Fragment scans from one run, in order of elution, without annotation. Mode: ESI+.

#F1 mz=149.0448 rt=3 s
55.063   67
65.039   137
73.048   334
75.027   190
75.909   68
78.912   82
91.058   999
93.037   508
115.970   177
116.966   128
121.028   339
121.039   156
138.986   95
143.927   73
149.045   404

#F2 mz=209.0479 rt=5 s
131.019   138
143.964   149
185.928   213
203.939   999
209.048   211

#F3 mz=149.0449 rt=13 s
65.039   115
73.047   387
75.027   279
91.058   999
93.037   393
115.970   104
121.029   334
121.038   87
121.065   74
131.032   83
138.987   69
149.045   424

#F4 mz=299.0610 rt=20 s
86.097   73
91.058   66
136.062   56
208.046   64
235.069   151
283.030   149
285.028   185
299.062   999

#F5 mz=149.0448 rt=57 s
65.039   227
73.047   462
75.027   327
79.949   93
91.058   999
93.037   571
115.970   235
116.966   121
121.028   442
128.025   107
149.045   533

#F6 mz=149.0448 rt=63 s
65.039   121
69.098   94
73.047   408
75.027   316
91.058   999
93.037   457
115.970   227
116.966   149
121.029   351
149.045   546

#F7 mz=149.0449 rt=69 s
65.039   123
73.047   412
75.027   246
79.949   107
91.058   999
93.037   427
115.970   324
116.966   233
121.029   355
121.064   95
138.986   131
149.045   527

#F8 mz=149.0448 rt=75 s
53.084   92
65.039   112
73.047   371
75.027   271
79.949   88
91.058   999
93.037   574
115.970   342
116.967   99
121.028   415
121.039   142
149.044   695

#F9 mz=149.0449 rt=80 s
65.039   125
73.047   383
75.027   231
79.949   162
91.058   999
93.037   379
115.970   316
116.966   168
121.029   475
121.038   117
127.970   87
138.986   88
149.045   469

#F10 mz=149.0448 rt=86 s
65.039   181
73.047   387
75.027   357
91.058   999
93.037   502
115.970   369
116.967   114
121.029   349
138.985   157
149.044   562

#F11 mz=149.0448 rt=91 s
65.039   104
73.047   415
75.026   267
79.949   129
79.962   86
91.058   999
93.037   487
115.970   311
116.966   102
121.029   361
121.038   105
149.045   526

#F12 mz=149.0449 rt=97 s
73.047   346
75.027   263
91.058   999
93.037   548
115.970   229
116.967   117
121.029   599
121.065   143
138.986   214
149.045   581

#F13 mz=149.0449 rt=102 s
65.039   127
70.994   86
73.047   454
75.027   236
76.884   94
91.058   999
93.037   320
115.970   254
116.966   170
121.028   342
138.985   112
149.045   387

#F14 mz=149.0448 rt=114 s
65.039   161
73.047   358
75.027   263
91.058   999
93.037   416
98.055   96
115.970   219
121.028   339
121.039   112
121.911   88
133.014   105
149.044   423

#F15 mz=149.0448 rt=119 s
65.039   226
73.047   365
75.027   186
91.058   999
93.037   386
115.970   178
119.000   91
121.028   378
121.038   101
138.986   141
149.045   361

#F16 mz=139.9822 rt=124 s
80.946   226
98.956   66
116.966   999
139.982   553

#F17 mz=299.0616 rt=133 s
70.066   262
79.035   45
86.097   113
152.929   45
181.962   61
222.191   243
227.109   60
275.279   56
283.029   183
285.027   143
299.062   999

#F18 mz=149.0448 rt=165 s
65.039   163
73.047   316
75.027   252
79.949   109
91.058   999
93.037   410
103.961   123
115.970   130
121.028   431
121.039   121
149.045   466

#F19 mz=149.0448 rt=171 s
59.918   104
65.039   177
73.047   435
75.027   341
91.058   999
93.037   519
105.034   142
115.970   144
121.029   452
149.045   497

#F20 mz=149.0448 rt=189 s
65.039   141
73.047   385
75.027   303
91.058   999
93.037   521
115.971   103
116.967   118
121.028   500
121.039   222
126.912   104
149.045   483

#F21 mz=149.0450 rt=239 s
58.905   86
62.078   80
73.047   288
75.027   210
91.058   999
93.038   389
115.970   82
121.028   329
121.039   141
149.044   442

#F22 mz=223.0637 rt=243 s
73.047   106
91.058   211
209.013   81
217.874   999
223.062   309

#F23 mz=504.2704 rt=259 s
70.066   999
84.003   33
86.097   64
229.154   272

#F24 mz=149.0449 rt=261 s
56.965   200
65.039   160
66.950   87
73.047   393
75.027   148
91.058   999
93.037   456
121.029   495
121.039   116
149.044   530

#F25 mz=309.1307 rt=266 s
59.565   40
72.403   39
112.719   46
118.145   42
174.381   38
182.826   41
195.468   52
218.460   273
218.487   184
309.131   999

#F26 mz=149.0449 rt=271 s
65.039   262
73.047   435
75.027   236
91.058   999
93.037   400
93.070   164
99.876   108
121.028   599
121.038   171
149.045   542

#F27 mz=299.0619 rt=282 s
132.857   435
181.013   999
208.266   436
285.028   793

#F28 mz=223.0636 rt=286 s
73.047   115
84.961   112
86.939   106
91.058   302
123.118   150
218.873   999
223.064   291

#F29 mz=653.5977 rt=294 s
58.066   95
91.055   258
212.237   176
304.299   999

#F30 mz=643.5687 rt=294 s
58.066   96
91.055   275
212.237   191
304.300   999

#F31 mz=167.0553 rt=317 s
55.055   412
67.043   424
84.960   545
95.050   954
121.084   999
125.107   500
138.936   537
139.124   552
167.056   628

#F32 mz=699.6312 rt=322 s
58.066   127
91.055   324
240.269   236
332.331   999

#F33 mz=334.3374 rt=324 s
58.066   269
59.069   84
91.055   471
92.058   393
93.061   71
220.896   16
240.268   27
241.272   173
242.275   189
334.337   999

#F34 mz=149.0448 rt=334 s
73.047   463
75.027   279
86.864   102
91.058   999
93.037   384
104.990   104
107.086   165
121.029   637
149.045   519

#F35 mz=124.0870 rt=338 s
83.061   103
124.087   999

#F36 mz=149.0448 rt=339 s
65.039   192
66.888   180
73.047   306
75.027   370
91.058   999
93.037   510
93.055   142
98.014   139
121.029   652
121.039   182
149.045   459

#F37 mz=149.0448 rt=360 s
73.048   266
91.058   831
91.938   142
93.037   480
93.070   184
94.904   155
105.889   159
121.028   999
121.039   306
149.045   396

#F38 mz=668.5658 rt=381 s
57.071   121
74.097   999
217.876   215
217.903   78
303.312   43

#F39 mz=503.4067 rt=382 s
111.005   50
135.924   57
218.786   213
218.813   268
415.391   192
485.395   201
503.409   999

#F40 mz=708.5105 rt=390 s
55.029   39
57.071   210
74.097   210
95.895   38
192.952   36
219.742   262
233.773   37
327.078   233
357.086   43
363.167   41
383.140   559
384.803   37
439.203   699
495.266   999
551.328   544
607.393   325
663.449   76

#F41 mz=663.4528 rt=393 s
55.028   47
57.071   249
327.078   420
383.140   517
439.202   588
495.266   999
504.722   38
551.328   416
607.390   87

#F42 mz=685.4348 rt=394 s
89.060   48
217.912   599
303.322   100
523.353   41
685.431   999

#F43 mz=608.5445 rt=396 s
51.030   31
57.070   133
74.097   999
113.142   46

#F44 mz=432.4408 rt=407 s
57.071   125
74.097   999
303.331   40

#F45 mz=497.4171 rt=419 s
97.064   52
207.893   58
208.146   63
217.893   859
217.913   78
303.332   133
316.120   62
340.719   57
345.056   75
497.417   999

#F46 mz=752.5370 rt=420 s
57.071   175
74.097   999
381.124   57
437.186   84
439.202   40
493.248   150
495.262   33
549.313   173
605.375   168
661.437   156

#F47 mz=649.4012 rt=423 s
57.071   468
175.112   275
251.046   428
275.047   237
307.110   403
327.077   141
331.109   763
363.172   440
369.090   245
383.140   163
387.171   853
425.152   278
439.201   244
481.214   440
495.266   251
537.188   73
537.276   999
593.336   401

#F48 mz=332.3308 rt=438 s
56.087   37
58.066   374
91.055   873
122.849   48
217.999   47
218.028   184
218.050   266
218.071   62
219.987   65
220.022   114
240.268   493
303.312   79
303.347   54
332.331   999

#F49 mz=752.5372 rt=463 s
57.070   158
74.097   999
211.056   50
273.962   48
290.997   50
417.699   64
511.254   46
652.638   52
658.453   45

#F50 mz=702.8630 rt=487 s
90.977   630
158.964   561
218.759   152
218.786   185
226.951   999
272.144   36
303.329   65
339.366   36
362.926   66
392.701   33
461.445   33

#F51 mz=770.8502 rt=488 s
90.977   657
158.964   559
226.951   999
294.939   32
362.927   102

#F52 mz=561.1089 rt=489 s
67.906   56
217.857   728
303.340   87
357.147   999
425.135   84

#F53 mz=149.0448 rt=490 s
65.039   384
73.047   495
90.005   262
91.057   889
93.037   386
121.028   999
121.038   296
149.044   492

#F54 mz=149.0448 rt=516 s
65.039   145
73.047   383
75.027   220
91.058   999
93.037   464
107.906   256
113.964   124
114.959   99
115.970   204
121.028   493
121.039   122
125.916   112
131.974   154
143.927   198
149.045   404

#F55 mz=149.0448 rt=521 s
62.979   108
65.039   144
73.047   381
75.027   268
91.058   999
93.037   431
107.906   136
113.963   119
115.970   320
116.966   125
121.029   499
121.038   126
125.916   132
138.986   174
143.890   92
143.927   163
149.044   588

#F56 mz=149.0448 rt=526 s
65.039   151
73.047   381
75.027   244
79.950   106
91.058   999
93.037   495
107.906   184
115.970   369
116.966   126
121.029   503
143.928   118
149.045   431

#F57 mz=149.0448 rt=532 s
65.039   161
73.047   316
75.027   246
91.058   999
93.037   394
107.906   237
115.970   234
121.028   437
138.987   100
143.927   134
149.044   477

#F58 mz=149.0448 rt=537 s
65.039   176
73.047   470
75.027   268
91.058   999
93.037   604
107.906   120
115.970   282
116.967   147
121.028   441
121.039   120
121.066   117
125.918   102
149.044   815

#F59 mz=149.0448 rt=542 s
65.039   130
73.047   429
75.027   278
91.058   999
93.037   508
94.081   101
107.906   122
115.971   161
116.966   224
120.044   89
121.028   374
133.015   113
143.927   185
149.045   532

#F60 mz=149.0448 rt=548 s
65.039   136
73.047   392
75.027   172
91.058   999
93.037   434
107.906   153
115.970   253
116.966   101
121.029   441
143.927   132
149.045   492

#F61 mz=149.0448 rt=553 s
65.039   116
73.047   353
75.027   303
91.058   999
93.037   520
107.907   129
115.970   224
116.966   110
121.029   380
121.038   103
121.064   86
149.045   609

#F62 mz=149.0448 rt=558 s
65.039   207
73.048   425
75.026   267
91.058   999
93.037   587
115.970   257
121.028   441
121.039   126
121.064   108
135.838   102
143.927   93
149.044   621

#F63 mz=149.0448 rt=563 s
65.039   145
73.047   539
75.027   268
91.058   999
93.037   399
107.906   93
115.970   188
121.029   337
121.038   111
140.818   78
149.045   576

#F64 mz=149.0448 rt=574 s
58.070   79
73.047   475
75.027   305
91.058   999
93.037   496
121.028   411
121.039   154
121.065   113
131.032   97
149.045   562

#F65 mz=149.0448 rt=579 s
65.039   90
73.047   408
75.027   239
91.058   999
93.037   525
107.906   85
115.970   158
121.029   303
149.044   395

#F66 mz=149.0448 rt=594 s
65.039   139
73.047   334
75.027   183
91.058   999
93.037   423
107.906   77
115.970   147
116.966   86
121.029   360
121.064   73
138.986   67
149.045   394

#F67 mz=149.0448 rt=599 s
65.039   92
73.047   303
75.027   202
79.949   78
91.058   999
93.037   470
115.970   247
121.029   361
121.038   83
149.044   462

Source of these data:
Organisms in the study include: Botrytis cinerea, Bacillus subtilis
MS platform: Q Exactive HF
Preparation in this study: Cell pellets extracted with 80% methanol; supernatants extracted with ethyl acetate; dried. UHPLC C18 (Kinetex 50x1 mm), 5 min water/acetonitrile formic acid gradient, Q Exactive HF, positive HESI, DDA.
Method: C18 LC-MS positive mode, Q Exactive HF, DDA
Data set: Botrytis-Bacillus - Interaction
